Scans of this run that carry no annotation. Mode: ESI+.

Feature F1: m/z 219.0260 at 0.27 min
Ion m/z: 104.1068; 149.8347; 156.8833; 202.0538; 219.0240
I: 100; 11; 17; 8; 32

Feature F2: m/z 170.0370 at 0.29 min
Ion m/z: 124.0873; 152.0265; 152.0703; 153.0411; 170.0343
I: 3; 38; 9; 4; 100

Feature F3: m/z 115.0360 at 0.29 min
Ion m/z: 86.0719; 115.0346
I: 8; 100

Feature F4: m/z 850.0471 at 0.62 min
Ion m/z: 153.0649; 164.9655; 186.0437; 288.9370; 291.0590; 359.9581; 368.0355; 460.0186; 543.9744; 635.9846; 655.9880; 669.9752; 675.9818; 704.4242; 769.1592; 808.0005; 808.3778; 809.0034; 809.9984; 811.9116; 812.9238; 850.0412
I: 3; 3; 3; 3; 4; 5; 4; 3; 5; 5; 4; 5; 9; 4; 5; 100; 5; 15; 4; 4; 3; 27

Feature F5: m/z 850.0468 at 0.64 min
Ion m/z: 139.0174; 158.0973; 193.9941; 234.9606; 245.9391; 247.9286; 494.0595; 543.9732; 551.1573; 563.9982; 595.1401; 599.4576; 599.9478; 650.1143; 655.9831; 675.9789; 676.9985; 693.9907; 808.0059; 808.9967; 809.0580; 850.0512
I: 4; 5; 4; 6; 8; 7; 5; 4; 5; 5; 4; 5; 5; 5; 5; 18; 5; 7; 100; 12; 11; 61

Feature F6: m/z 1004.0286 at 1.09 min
Ion m/z: 88.0738; 376.9533; 461.8881; 495.5213; 501.0564; 501.8894; 600.7822; 621.4100; 668.8463; 687.9268; 707.9584; 739.8832; 753.3074; 772.9479; 835.8808; 868.4771; 943.6436; 943.7803; 943.9882; 944.8447; 944.9865; 945.9877
I: 6; 8; 8; 7; 7; 5; 5; 6; 6; 6; 6; 5; 8; 5; 6; 5; 5; 12; 100; 5; 13; 9

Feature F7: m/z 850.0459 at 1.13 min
Ion m/z: 212.9081; 227.9275; 234.9658; 237.9619; 245.9428; 246.9247; 257.9413; 267.0114; 319.9355; 517.3574; 563.0971; 619.1284; 655.9645; 675.9841; 693.9844; 700.7876; 741.1101; 807.8557; 808.0021; 809.0021; 845.1937; 850.0470
I: 6; 4; 5; 6; 7; 6; 6; 5; 5; 5; 5; 7; 7; 7; 8; 5; 7; 7; 100; 29; 5; 45

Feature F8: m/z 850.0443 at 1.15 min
Ion m/z: 167.0293; 175.9860; 184.9861; 388.9843; 401.0018; 431.9492; 459.9727; 468.8673; 563.9673; 655.9881; 662.8478; 675.9719; 676.9741; 699.9525; 705.8595; 715.4984; 765.7836; 807.8265; 808.0026; 809.0001; 810.0108; 850.0440
I: 5; 10; 5; 6; 6; 9; 5; 5; 7; 6; 5; 14; 5; 6; 5; 6; 5; 7; 100; 21; 15; 36

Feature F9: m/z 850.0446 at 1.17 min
Ion m/z: 174.0013; 238.9403; 245.9429; 251.9507; 311.0009; 351.0031; 411.8965; 438.8168; 524.0238; 552.8943; 563.9619; 587.9122; 618.4001; 648.7701; 655.9784; 675.9946; 690.9016; 807.9269; 808.0000; 808.9268; 809.0082; 850.0493
I: 4; 3; 3; 4; 4; 3; 4; 4; 4; 4; 6; 4; 4; 3; 5; 9; 4; 5; 100; 3; 14; 21

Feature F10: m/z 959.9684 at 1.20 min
Ion m/z: 129.0556; 424.2829; 496.1066; 523.9616; 573.1130; 619.3781; 652.9788; 678.9867; 699.5969; 713.9297; 715.2077; 747.8487; 759.4313; 784.8456; 791.9767; 793.9147; 803.4951; 825.9102; 825.9602; 921.9889; 957.9854; 959.9677
I: 5; 7; 6; 5; 5; 6; 9; 6; 7; 9; 6; 8; 6; 6; 11; 5; 5; 8; 6; 6; 41; 100

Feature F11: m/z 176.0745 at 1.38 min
Ion m/z: 85.0624; 86.0020; 87.0259; 105.0003; 112.0241; 112.9760; 119.0514; 123.9792; 135.0008; 138.0732; 150.0121; 152.9944; 154.9486; 158.9585; 159.0296; 159.0499; 167.0225; 176.0719
I: 6; 3; 15; 5; 7; 6; 5; 8; 7; 12; 3; 7; 4; 6; 6; 15; 5; 100

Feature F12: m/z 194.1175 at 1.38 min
Ion m/z: 107.0689; 110.0705; 134.9866; 135.0450; 136.0540; 141.9741; 166.9809; 174.9765; 174.9914; 176.0657; 194.1158
I: 5; 12; 8; 98; 12; 6; 9; 9; 11; 6; 100

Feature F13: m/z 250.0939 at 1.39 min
Ion m/z: 84.0410; 101.1092; 112.0496; 133.0204; 136.0296; 136.0621; 140.1675; 150.0491; 156.9771; 157.0770; 178.0694; 201.1259; 207.1144; 208.0553; 222.9906; 234.0450; 239.0281; 241.1660; 242.1873; 244.1230; 248.1385; 250.0912
I: 8; 7; 6; 7; 5; 100; 6; 8; 5; 6; 8; 7; 5; 7; 8; 5; 5; 10; 5; 8; 11; 96

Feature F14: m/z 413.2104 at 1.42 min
Ion m/z: 97.0266; 110.0700; 113.0363; 129.1047; 131.0786; 136.0616; 152.0578; 153.0601; 181.0981; 185.0896; 199.0920; 213.0145; 231.0881; 326.1022; 355.6931; 356.1954; 369.2326; 376.1890; 390.9571; 392.8824; 411.6651; 413.2050
I: 14; 16; 17; 13; 10; 100; 16; 15; 10; 19; 10; 12; 11; 12; 20; 11; 11; 14; 11; 12; 11; 65

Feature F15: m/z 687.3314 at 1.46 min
Ion m/z: 138.0948; 139.0556; 183.1492; 211.1460; 221.0356; 221.0610; 244.1144; 252.0596; 261.1052; 266.1124; 273.0779; 306.1290; 341.0799; 378.2068; 454.2789; 459.1938; 500.1121; 523.2542; 630.1846; 668.8370; 678.8304; 687.3414
I: 10; 10; 14; 15; 10; 14; 13; 13; 11; 10; 11; 10; 12; 11; 16; 17; 11; 15; 12; 12; 13; 100

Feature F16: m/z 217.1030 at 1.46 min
Ion m/z: 81.0711; 83.0473; 85.0775; 98.0977; 120.0787; 134.9281; 142.0856; 165.0074; 170.0795; 172.0279; 172.1004; 172.1389; 172.9523; 173.0294; 173.1353; 174.0586; 183.1772; 190.1091; 192.0423; 200.1122; 210.9987; 215.0862
I: 64; 36; 36; 48; 42; 36; 52; 66; 44; 72; 54; 100; 34; 52; 26; 54; 60; 54; 50; 66; 44; 36

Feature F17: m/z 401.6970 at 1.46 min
Ion m/z: 125.0756; 134.0449; 175.1185; 183.1458; 185.0905; 196.0617; 213.0855; 213.1258; 214.0929; 217.0919; 257.0974; 266.1476; 269.1534; 270.0831; 321.1696; 391.6955; 392.6802; 397.4635; 398.4558; 399.1881; 400.1514; 401.6994
I: 20; 47; 21; 19; 25; 14; 21; 23; 14; 14; 15; 19; 15; 15; 40; 15; 25; 14; 14; 28; 16; 100

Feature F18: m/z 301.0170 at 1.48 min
Ion m/z: 84.0460; 84.0802; 109.1030; 157.0677; 160.0882; 168.0552; 169.0641; 185.0823; 186.0890; 187.0944; 204.0307; 205.0372; 219.0449; 221.0589; 222.0623; 223.0556; 225.0936; 227.0654; 242.7619; 264.1930; 280.7625; 301.0163
I: 4; 4; 3; 3; 3; 3; 10; 17; 51; 8; 5; 5; 7; 100; 16; 19; 3; 3; 3; 3; 4; 32

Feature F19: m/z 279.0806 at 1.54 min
Ion m/z: 86.0945; 127.0459; 130.0660; 132.0111; 133.0154; 134.0580; 146.0239; 146.0594; 147.1008; 148.0751; 158.0305; 160.0732; 175.0824; 186.0816; 190.0326; 192.0549; 197.1017; 201.0748; 233.2502; 245.0977; 246.0755; 277.1867
I: 17; 17; 11; 56; 12; 21; 19; 19; 12; 100; 20; 8; 12; 15; 59; 17; 8; 10; 8; 10; 10; 27

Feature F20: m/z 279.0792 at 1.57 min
Ion m/z: 86.0058; 86.0978; 120.0822; 132.0122; 146.0305; 146.0611; 148.0489; 148.0747; 149.0787; 162.0373; 172.0152; 173.0306; 174.0803; 175.0846; 190.0317; 192.0448; 218.7694; 232.0844; 235.1055; 245.7551; 260.7646; 279.0832
I: 17; 8; 15; 80; 22; 19; 16; 100; 27; 11; 12; 15; 19; 12; 40; 28; 9; 8; 9; 11; 17; 55

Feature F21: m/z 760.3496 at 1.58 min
Ion m/z: 86.0971; 129.1012; 167.0748; 185.0919; 186.0958; 213.0878; 217.0797; 230.1546; 231.1001; 245.0771; 248.1228; 299.1385; 308.1576; 326.1708; 339.1938; 377.2059; 442.1564; 454.2306; 478.2367; 751.3229; 758.3712; 760.3475
I: 11; 17; 4; 19; 3; 23; 9; 9; 4; 6; 4; 3; 7; 13; 4; 5; 4; 3; 5; 5; 4; 100

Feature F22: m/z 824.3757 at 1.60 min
Ion m/z: 187.0730; 212.1102; 213.0907; 313.1935; 326.1708; 388.1557; 454.2357; 490.1538; 529.8045; 580.1973; 598.5703; 644.0278; 672.2181; 674.7377; 686.8469; 733.6431; 774.7932; 776.8490; 822.0229; 822.4106; 822.7067; 824.3774
I: 10; 10; 14; 12; 16; 10; 10; 10; 10; 13; 10; 10; 12; 10; 13; 13; 10; 11; 20; 15; 10; 100

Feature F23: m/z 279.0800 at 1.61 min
Ion m/z: 86.0045; 114.0131; 129.1048; 132.0119; 134.0580; 136.0787; 146.0625; 147.0720; 148.0430; 148.0768; 149.0210; 149.0780; 160.0730; 162.0933; 173.0340; 174.0777; 190.0028; 190.0331; 199.0859; 236.1276; 258.1429; 279.0821
I: 8; 5; 7; 77; 8; 8; 5; 5; 9; 100; 4; 11; 6; 5; 7; 9; 12; 21; 5; 5; 4; 67

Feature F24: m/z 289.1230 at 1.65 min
Ion m/z: 86.0067; 86.0980; 87.1030; 103.0441; 112.1147; 115.0197; 132.0109; 135.0260; 148.0617; 150.0506; 158.1199; 159.1242; 162.0913; 164.0357; 166.0602; 175.1231; 197.0522; 222.7989; 228.0888; 287.1154; 287.1562; 289.1244
I: 5; 9; 7; 5; 10; 5; 13; 6; 6; 6; 100; 11; 5; 5; 6; 6; 5; 6; 5; 9; 5; 65

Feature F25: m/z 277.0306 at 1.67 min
Ion m/z: 86.0964; 102.0927; 112.0785; 116.0732; 117.9966; 132.0117; 132.9433; 134.0039; 142.0361; 145.8994; 146.0265; 147.0309; 148.0285; 152.1288; 169.1029; 200.1464; 201.0180; 211.9978; 227.9965; 231.1182; 257.1429; 277.0326
I: 10; 4; 4; 4; 5; 24; 6; 4; 4; 4; 100; 9; 6; 4; 4; 6; 5; 4; 4; 4; 4; 28

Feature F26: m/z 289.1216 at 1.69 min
Ion m/z: 86.0052; 102.0555; 112.1074; 114.1050; 123.0783; 128.0726; 132.0082; 140.1168; 141.0993; 158.1169; 159.0097; 159.1229; 172.1040; 188.0196; 188.0653; 210.0772; 243.1257; 249.0526; 253.1537; 265.0643; 274.1118; 289.1210
I: 5; 7; 7; 6; 5; 5; 17; 6; 5; 100; 7; 9; 7; 7; 7; 5; 6; 5; 8; 11; 5; 59

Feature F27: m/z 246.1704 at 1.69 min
Ion m/z: 83.0564; 85.0268; 100.0690; 102.0551; 112.0835; 120.0874; 130.0481; 142.0323; 145.0181; 156.0762; 164.0332; 185.0772; 187.0982; 193.0184; 201.0583; 228.0351; 236.1594; 237.1091; 242.8159; 246.1678
I: 4; 48; 5; 4; 6; 10; 7; 6; 6; 6; 4; 16; 9; 9; 5; 5; 6; 6; 9; 100

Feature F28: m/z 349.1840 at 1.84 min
Ion m/z: 84.0801; 86.0920; 104.0518; 129.9025; 157.0511; 168.0305; 185.0968; 186.0997; 199.1005; 202.1290; 203.1252; 211.0845; 225.1359; 235.1639; 253.0837; 309.6786; 316.1479; 343.1729; 347.1150; 347.1749; 347.2753; 349.1820
I: 9; 12; 8; 7; 7; 7; 10; 7; 9; 8; 12; 7; 9; 7; 7; 10; 8; 11; 10; 7; 7; 100

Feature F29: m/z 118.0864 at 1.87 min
Ion m/z: 113.9654; 118.0858
I: 8; 100

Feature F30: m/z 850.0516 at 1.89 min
Ion m/z: 203.0376; 214.1160; 245.9407; 261.1562; 337.1442; 477.1931; 542.3021; 563.9667; 580.8734; 584.9803; 655.9826; 675.9734; 690.0466; 702.1016; 808.0023; 808.9987; 810.0180; 846.4127; 846.9141; 847.4196; 848.3982; 850.0407
I: 4; 5; 4; 4; 5; 5; 4; 5; 4; 6; 4; 9; 5; 4; 100; 15; 6; 5; 6; 5; 5; 17

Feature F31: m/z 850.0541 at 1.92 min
Ion m/z: 84.0426; 175.9896; 184.0444; 232.0689; 392.1780; 431.9453; 563.9680; 584.2910; 644.3691; 646.2546; 732.7864; 759.3339; 795.2892; 807.8673; 807.9987; 808.9987; 810.0034; 834.6489; 845.9294; 846.4387; 847.4312; 850.0477
I: 5; 7; 5; 5; 7; 7; 5; 5; 6; 8; 5; 5; 6; 8; 100; 23; 8; 5; 9; 8; 8; 47

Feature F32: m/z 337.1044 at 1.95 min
Ion m/z: 143.0821; 147.0727; 151.0894; 160.0675; 167.0375; 167.0878; 184.0717; 231.0953; 237.0414; 237.0664; 262.0920; 275.0302; 281.0008; 302.1443; 305.1790; 309.1621; 319.1469; 319.2891; 321.1446; 327.6895; 328.6947; 335.1210
I: 51; 67; 49; 54; 58; 60; 49; 54; 56; 49; 58; 58; 58; 51; 58; 46; 53; 46; 49; 61; 53; 100

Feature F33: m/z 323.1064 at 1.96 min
Ion m/z: 95.0866; 130.0516; 132.0105; 144.0932; 146.0990; 147.0997; 168.1068; 187.0763; 192.1015; 193.1101; 219.1079; 233.0395; 235.1000; 239.1519; 277.1087; 278.9657; 292.0906; 305.0926; 314.0030; 315.1815; 321.1551; 323.1060
I: 5; 4; 5; 3; 41; 7; 3; 3; 100; 7; 3; 3; 3; 3; 4; 4; 3; 3; 4; 3; 3; 50

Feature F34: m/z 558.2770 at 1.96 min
Ion m/z: 129.1048; 185.0901; 201.1267; 213.1227; 229.1254; 230.9943; 231.0956; 232.1025; 241.1982; 256.0650; 297.1231; 328.1842; 431.1453; 455.6876; 499.9706; 502.2918; 538.5366; 540.3125; 545.4271; 555.2769; 556.3264; 558.2749
I: 6; 5; 9; 10; 16; 5; 100; 13; 6; 5; 5; 9; 7; 6; 6; 5; 5; 5; 6; 6; 7; 39

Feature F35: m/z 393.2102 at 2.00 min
Ion m/z: 102.0511; 114.0456; 120.0826; 129.1021; 138.0684; 152.0331; 159.0258; 181.7908; 187.0495; 200.0544; 207.1269; 210.0821; 216.1217; 251.0643; 282.0370; 287.1512; 309.1086; 329.1756; 363.2039; 373.2214; 391.2501; 393.2137
I: 9; 15; 11; 25; 10; 10; 11; 11; 10; 10; 12; 9; 18; 11; 10; 12; 10; 13; 10; 10; 11; 100

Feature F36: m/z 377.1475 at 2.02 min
Ion m/z: 116.0573; 120.0822; 129.1036; 142.1378; 152.0354; 203.0887; 212.1387; 243.0925; 243.1274; 244.0853; 252.0491; 254.1540; 255.0040; 303.8511; 312.0929; 326.1387; 327.2104; 339.0451; 350.7415; 361.1711; 371.8794; 377.1434
I: 16; 17; 15; 14; 15; 18; 14; 31; 13; 14; 21; 13; 15; 14; 20; 15; 13; 15; 15; 15; 19; 100

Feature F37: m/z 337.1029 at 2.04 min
Ion m/z: 86.0949; 105.0319; 144.0700; 162.0772; 167.0183; 170.0643; 177.0162; 207.1228; 222.9919; 253.0836; 266.9511; 267.0636; 269.0044; 283.2008; 294.1733; 304.1895; 313.1205; 321.1761; 327.6970; 330.7917; 331.1533; 337.1071
I: 23; 12; 11; 26; 11; 9; 11; 16; 10; 15; 11; 16; 10; 11; 14; 10; 16; 9; 13; 10; 11; 100

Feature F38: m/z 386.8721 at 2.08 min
Ion m/z: 86.0972; 104.0536; 105.0510; 136.0726; 176.9843; 191.1098; 200.1454; 224.0568; 227.1003; 239.0530; 244.1582; 301.1454; 326.1225; 343.1891; 343.8581; 354.0321; 370.8731; 381.1845; 384.1814; 385.2050; 385.2361; 386.8730
I: 12; 86; 19; 19; 12; 11; 17; 11; 22; 11; 11; 12; 12; 16; 16; 11; 19; 12; 12; 19; 37; 100

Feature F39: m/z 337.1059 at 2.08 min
Ion m/z: 86.0983; 111.0701; 129.0994; 131.0023; 151.1014; 157.0484; 165.0582; 185.0564; 193.0014; 194.1196; 197.1160; 208.0627; 218.1249; 221.0646; 225.1539; 228.1414; 235.1054; 302.1672; 305.0418; 316.1829; 328.1712; 335.1577
I: 100; 61; 54; 100; 48; 72; 50; 72; 48; 65; 48; 48; 65; 48; 65; 59; 46; 83; 52; 54; 50; 52

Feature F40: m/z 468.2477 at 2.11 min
Ion m/z: 84.0801; 86.0965; 120.0762; 129.1034; 185.0974; 195.0818; 198.1221; 211.1406; 226.1186; 226.1553; 234.1104; 314.1350; 331.1591; 341.1805; 344.1845; 344.6537; 344.6807; 415.2388; 429.9070; 433.2157; 459.2703; 468.2484
I: 21; 100; 14; 30; 18; 16; 14; 14; 16; 17; 12; 37; 32; 14; 18; 16; 14; 13; 23; 16; 13; 33

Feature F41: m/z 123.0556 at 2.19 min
Ion m/z: 76.0201; 123.0539
I: 4; 100

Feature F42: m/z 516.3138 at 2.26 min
Ion m/z: 86.0981; 102.0591; 116.0714; 120.0803; 130.0512; 147.0716; 175.1209; 183.1501; 185.1193; 201.1235; 273.0954; 358.1751; 399.2208; 412.2137; 417.2393; 445.1271; 489.4256; 514.2543; 514.5002; 514.6152; 514.7501; 516.3156
I: 32; 20; 17; 16; 29; 22; 13; 14; 13; 14; 16; 14; 15; 13; 20; 13; 16; 17; 19; 15; 27; 100

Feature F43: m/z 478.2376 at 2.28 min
Ion m/z: 84.0790; 86.0985; 102.0542; 104.0520; 120.0790; 129.1034; 130.0508; 173.0935; 201.0883; 209.0939; 213.0874; 215.1363; 234.1425; 240.1373; 244.1330; 344.1306; 362.2486; 441.2415; 459.2852; 473.7339; 476.2971; 478.2367
I: 31; 11; 29; 30; 12; 85; 35; 11; 11; 10; 12; 10; 17; 22; 14; 14; 10; 15; 22; 10; 16; 100

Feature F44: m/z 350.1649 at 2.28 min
Ion m/z: 88.0418; 97.0140; 127.0367; 132.0126; 137.0404; 137.0932; 146.0990; 162.0558; 212.1068; 217.0898; 226.0994; 229.0640; 230.1246; 258.1124; 280.1394; 286.1380; 304.1541; 330.8736; 332.1495; 333.0891; 333.3757; 350.1671
I: 5; 6; 6; 17; 5; 5; 4; 5; 9; 5; 6; 5; 21; 5; 7; 5; 6; 5; 6; 4; 5; 100

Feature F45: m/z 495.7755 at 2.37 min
Ion m/z: 86.0959; 120.0822; 129.1004; 159.0914; 174.0605; 175.1218; 230.1163; 354.1743; 367.1858; 385.1817; 424.2024; 430.2646; 435.4930; 436.7388; 447.2690; 448.2700; 464.1406; 474.2725; 481.8740; 493.7413; 493.9523; 495.7733
I: 10; 5; 8; 3; 8; 5; 3; 3; 3; 3; 3; 3; 3; 4; 4; 6; 4; 3; 4; 4; 4; 100

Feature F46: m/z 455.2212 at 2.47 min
Ion m/z: 86.0953; 120.0802; 121.0860; 129.1033; 187.1106; 208.1162; 213.0895; 216.2031; 223.1068; 237.1223; 240.1423; 244.1022; 278.0640; 282.1290; 310.1324; 315.1251; 354.3139; 358.1855; 391.8991; 408.6911; 409.8096; 453.2508
I: 24; 100; 14; 13; 9; 12; 19; 10; 15; 21; 10; 19; 9; 12; 10; 14; 9; 9; 9; 9; 9; 11

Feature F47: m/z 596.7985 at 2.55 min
Ion m/z: 86.0985; 120.0776; 129.1015; 174.0585; 201.1265; 209.0968; 216.0950; 230.1171; 235.1096; 291.1024; 313.1570; 350.1393; 452.7669; 453.1758; 457.2736; 532.7843; 568.2832; 590.5515; 594.2159; 594.5415; 595.2390; 596.7997
I: 9; 18; 12; 20; 11; 9; 9; 9; 12; 9; 9; 9; 11; 9; 10; 10; 12; 10; 11; 9; 14; 100

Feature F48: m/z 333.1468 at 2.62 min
Ion m/z: 86.0043; 127.0672; 133.1082; 149.0603; 151.0627; 154.1212; 166.0948; 167.1512; 177.0856; 204.0561; 212.1162; 230.1163; 230.1355; 231.1502; 259.0056; 298.1104; 305.0113; 317.1311; 327.1335; 331.0239; 331.1678; 333.1465
I: 5; 3; 5; 20; 4; 9; 4; 4; 3; 4; 10; 12; 17; 3; 6; 6; 4; 3; 5; 3; 4; 100

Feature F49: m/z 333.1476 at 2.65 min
Ion m/z: 86.0931; 111.0263; 118.9936; 126.0618; 132.0080; 149.0925; 151.1002; 152.0432; 171.1068; 184.0907; 197.0630; 199.9825; 209.0726; 241.0157; 247.9953; 255.0659; 256.0693; 266.2580; 276.9979; 301.1348; 321.0175; 330.1356
I: 10; 12; 8; 10; 11; 10; 10; 9; 9; 17; 8; 11; 13; 10; 11; 100; 12; 9; 10; 16; 10; 10

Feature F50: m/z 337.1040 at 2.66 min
Ion m/z: 121.0537; 146.1166; 151.0038; 169.0597; 181.0568; 199.0764; 227.0717; 237.0597; 237.1931; 251.1360; 255.0656; 255.1573; 256.0693; 257.9745; 279.9535; 311.0248; 312.1209; 334.1326; 335.0171; 335.1051; 335.1523; 335.2234
I: 11; 12; 11; 10; 10; 32; 14; 21; 12; 12; 100; 16; 47; 20; 14; 14; 14; 10; 56; 14; 11; 19

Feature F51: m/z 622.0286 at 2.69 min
Ion m/z: 161.1077; 210.9257; 245.9374; 285.9278; 311.9528; 321.1317; 322.1307; 369.1808; 393.9715; 411.7370; 455.9887; 475.9907; 481.8241; 522.3474; 540.0115; 566.5450; 619.3090; 619.3636; 619.7957; 619.9119; 620.0042; 622.0280
I: 3; 3; 4; 3; 3; 100; 10; 3; 3; 4; 4; 3; 3; 3; 11; 3; 3; 3; 3; 3; 3; 99

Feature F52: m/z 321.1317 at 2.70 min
Ion m/z: 91.0543; 107.0419; 120.0810; 132.1026; 159.1215; 172.0904; 192.0997; 209.0376; 209.1296; 238.0882; 238.1980; 249.0156; 261.1161; 268.8664; 278.0266; 288.1336; 293.6886; 301.0521; 304.2888; 309.0309; 319.2112; 321.1335
I: 6; 9; 11; 7; 10; 7; 7; 11; 6; 7; 8; 7; 7; 8; 7; 7; 7; 7; 7; 7; 8; 100

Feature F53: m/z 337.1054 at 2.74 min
Ion m/z: 130.0825; 188.0999; 199.9787; 216.1636; 244.0792; 255.0666; 257.0689; 270.1942; 277.0959; 280.1417; 299.0263; 301.0714; 308.6628; 310.0667; 316.1212; 327.0206; 329.1904; 330.1652; 330.7020; 335.0187; 335.2213; 337.1052
I: 7; 8; 9; 9; 9; 20; 8; 6; 7; 9; 6; 9; 9; 7; 6; 9; 8; 7; 9; 6; 10; 100

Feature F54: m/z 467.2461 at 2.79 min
Ion m/z: 86.0939; 104.0530; 112.0906; 158.0894; 175.1194; 187.1099; 190.1646; 213.0858; 215.1125; 217.1395; 232.1379; 245.0963; 245.1301; 330.2013; 340.2083; 345.7054; 355.1066; 358.1821; 391.0889; 403.1478; 410.7311; 445.2075
I: 46; 100; 24; 27; 38; 20; 18; 29; 29; 55; 25; 79; 18; 30; 20; 20; 23; 56; 20; 19; 57; 18

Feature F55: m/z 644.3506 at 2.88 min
Ion m/z: 120.0808; 129.1021; 136.0770; 175.1201; 201.1066; 207.0750; 212.1339; 255.1424; 272.1752; 468.6873; 480.2610; 505.1976; 518.2484; 563.2507; 591.9449; 616.3187; 639.3260; 639.4975; 640.8297; 641.2435; 642.5412; 644.3533
I: 25; 35; 27; 20; 30; 19; 20; 21; 27; 21; 21; 19; 54; 21; 22; 19; 19; 22; 24; 21; 26; 100

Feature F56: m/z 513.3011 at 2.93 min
Ion m/z: 86.0975; 102.0529; 126.0230; 159.1244; 181.1031; 183.1563; 187.1097; 215.1435; 228.1416; 300.1845; 370.2827; 420.7620; 475.2024; 495.2843; 501.8699; 507.1829; 510.2188; 510.2638; 510.6582; 510.7728; 510.9362; 513.3007
I: 7; 4; 4; 4; 5; 5; 6; 5; 5; 4; 5; 4; 4; 15; 5; 5; 6; 6; 4; 8; 6; 100

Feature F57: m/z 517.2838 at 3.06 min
Ion m/z: 84.0799; 86.0956; 129.1018; 159.0924; 170.0612; 173.1271; 185.0920; 186.1261; 201.1246; 202.1243; 213.0848; 225.1227; 237.1348; 301.1880; 314.1522; 337.6785; 489.2845; 514.2862; 514.6227; 514.9550; 515.2928; 515.6238
I: 22; 100; 42; 53; 22; 17; 18; 16; 25; 13; 19; 21; 21; 18; 22; 22; 13; 86; 72; 42; 17; 16

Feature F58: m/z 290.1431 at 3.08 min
Ion m/z: 93.0685; 109.0999; 111.1179; 134.0950; 136.0845; 137.0858; 141.0795; 150.9740; 171.0321; 195.0852; 222.1668; 230.1184; 232.9925; 240.9845; 241.0218; 244.7748; 258.1145; 260.9889; 264.1610; 268.9855; 273.1137; 290.1431
I: 5; 10; 5; 5; 11; 5; 5; 5; 6; 13; 8; 6; 12; 5; 5; 5; 12; 5; 5; 8; 10; 100

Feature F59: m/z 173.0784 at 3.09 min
Ion m/z: 108.9147; 115.0106; 128.9212; 132.0068; 133.0495; 149.9190; 149.9392; 150.0171; 155.1063; 165.0050; 168.0580; 173.0777
I: 8; 11; 13; 9; 9; 8; 15; 23; 8; 7; 5; 100

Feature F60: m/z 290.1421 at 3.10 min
Ion m/z: 93.0699; 97.0065; 107.0693; 151.0572; 154.1236; 167.1068; 170.9571; 183.2087; 184.0129; 184.9986; 186.1482; 189.1149; 197.0452; 235.0539; 244.9562; 252.9557; 255.9956; 256.1205; 273.1252; 286.0869; 288.1430; 290.1416
I: 8; 8; 7; 8; 15; 9; 7; 10; 9; 11; 8; 9; 10; 10; 11; 8; 13; 8; 8; 9; 8; 100

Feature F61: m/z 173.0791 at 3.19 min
Ion m/z: 78.9905; 99.0440; 106.0223; 108.9113; 122.0198; 132.0035; 140.0333; 148.9799; 149.9375; 150.0147; 151.0198; 154.0329; 157.1203; 171.0674; 173.0791
I: 10; 12; 9; 10; 8; 18; 8; 13; 16; 40; 13; 8; 7; 8; 100

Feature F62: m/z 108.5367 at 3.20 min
Ion m/z: 87.0071; 95.0334; 96.0007; 97.5138; 98.5126; 105.5285
I: 10; 13; 17; 17; 100; 9

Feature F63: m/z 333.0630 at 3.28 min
Ion m/z: 91.0517; 106.0580; 112.0729; 115.0341; 149.0108; 149.0647; 150.0650; 172.9577; 201.1267; 214.8736; 221.0264; 227.0403; 240.0038; 248.9100; 248.9829; 254.0714; 255.0717; 272.1276; 285.2704; 313.0988; 327.9900; 333.0594
I: 5; 8; 4; 6; 6; 20; 10; 5; 5; 4; 4; 5; 6; 6; 6; 7; 4; 6; 5; 4; 6; 100

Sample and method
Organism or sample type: Mus musculus
Instrument: maXis
Run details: treatment: poly I:C, no Streptococcus; material: small intestine
Data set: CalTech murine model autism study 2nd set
